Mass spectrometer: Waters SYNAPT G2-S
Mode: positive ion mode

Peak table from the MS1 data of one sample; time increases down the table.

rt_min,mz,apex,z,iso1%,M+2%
0.07,447.250,3.3e2,-,-,-
0.07,132.958,3.2e2,-,-,-
0.14,154.977,4.2e2,-,-,-
0.14,154.979,3.3e2,-,-,-
0.18,272.936,4.0e2,-,-,-
0.20,240.232,3.1e2,-,-,-
0.23,158.012,3.7e2,-,-,-
0.28,171.149,3.2e2,-,-,-
0.28,446.269,3.6e2,-,-,-
0.28,158.012,4.0e2,-,-,-
0.29,170.128,3.9e2,-,-,-
0.30,153.978,3.4e2,-,-,-
0.30,156.975,3.3e2,-,-,-
0.31,491.276,5.1e2,-,-,-
0.36,154.977,3.8e2,-,-,-
0.37,158.996,5.0e2,-,-,-
0.37,446.267,3.2e2,-,-,-
0.39,111.092,3.2e2,-,-,-
0.40,153.979,3.8e2,-,-,-
0.42,272.936,4.1e2,-,-,-
0.44,156.976,4.8e2,-,-,-
0.45,158.997,7.1e2,-,-,-
0.50,491.277,4.7e2,-,-,-
0.50,154.978,3.6e2,-,-,-
0.50,291.136,3.1e2,-,-,-
0.51,170.129,3.1e2,-,-,-
0.51,156.976,3.1e2,-,-,-
0.54,159.971,3.2e2,-,-,-
0.62,331.215,3.1e2,-,-,-
0.64,446.267,3.6e2,-,-,-
0.71,158.012,3.9e2,-,-,-
0.72,170.127,3.4e2,-,-,-
0.73,446.269,3.9e2,-,-,-
0.76,171.149,3.0e2,-,-,-
0.77,156.976,3.5e2,-,-,-
0.78,170.128,3.4e2,-,-,-
0.78,491.276,4.6e2,1,47,-
0.79,272.937,4.2e2,-,-,-
0.80,446.268,4.2e2,-,-,-
0.81,158.012,3.3e2,-,-,-
0.86,446.263,3.3e2,-,-,-
0.94,491.276,4.7e2,-,-,-
0.94,167.154,3.3e2,-,-,-
0.95,140.002,7.1e2,-,-,-
0.96,170.128,3.0e2,-,-,-
0.98,170.130,3.5e2,-,-,-
1.04,158.012,3.4e2,-,-,-
1.08,111.984,5.2e2,-,-,-
1.12,446.266,3.6e2,-,-,-
1.16,491.272,3.3e2,-,-,-
1.18,170.128,3.2e2,-,-,-
1.20,136.062,3.2e2,-,-,-
1.21,167.154,3.9e2,-,-,-
1.23,157.974,4.8e2,-,-,-
1.25,240.231,3.1e2,-,-,-
1.26,491.277,6.3e2,-,-,-
1.27,171.149,3.2e2,-,-,-
1.27,111.092,4.7e2,-,-,-
1.29,446.268,4.1e2,-,-,-
1.29,447.251,6.8e2,-,-,-
1.31,291.135,5.8e2,-,-,-
1.31,491.279,6.8e2,-,-,-
1.31,111.984,4.3e2,-,-,-
1.32,140.002,7.1e2,-,-,-
1.43,158.012,3.1e2,-,-,-
1.44,291.137,4.8e2,-,-,-
1.46,59.060,3.2e2,-,-,-
1.48,170.129,3.9e2,-,-,-
1.48,158.013,4.3e2,-,-,-
1.49,111.092,3.9e2,-,-,-
1.50,158.996,6.9e2,-,-,-
1.52,157.974,3.2e2,-,-,-
1.62,111.091,3.0e2,-,-,-
1.65,157.975,3.6e2,-,-,-
1.67,154.977,3.4e2,-,-,-
1.74,111.092,3.2e2,-,-,-
1.74,491.277,4.8e2,-,-,-
1.74,446.265,3.7e2,-,-,-
1.76,291.136,3.8e2,-,-,-
1.77,158.012,3.6e2,-,-,-
1.84,170.129,4.1e2,-,-,-
1.86,111.091,4.7e2,-,-,-
1.89,154.977,3.1e2,-,-,-
1.90,167.154,3.7e2,-,-,-
1.91,291.137,3.4e2,-,-,-
1.91,446.267,3.1e2,-,-,-
1.91,111.092,3.1e2,-,-,-
1.93,447.251,5.8e2,-,-,-
1.94,491.281,3.7e2,-,-,-
1.96,157.975,3.2e2,-,-,-
2.01,491.277,5.1e2,-,-,-
2.04,114.948,4.0e2,-,-,-
2.16,158.012,4.2e2,-,-,-
2.17,491.278,3.5e2,-,-,-
2.17,111.091,3.8e2,-,-,-
2.17,114.948,3.5e2,-,-,-
2.22,140.003,3.6e2,-,-,-
2.27,491.278,4.4e2,1,26,-
2.27,167.154,3.5e2,-,-,-
2.28,446.268,3.2e2,-,-,-
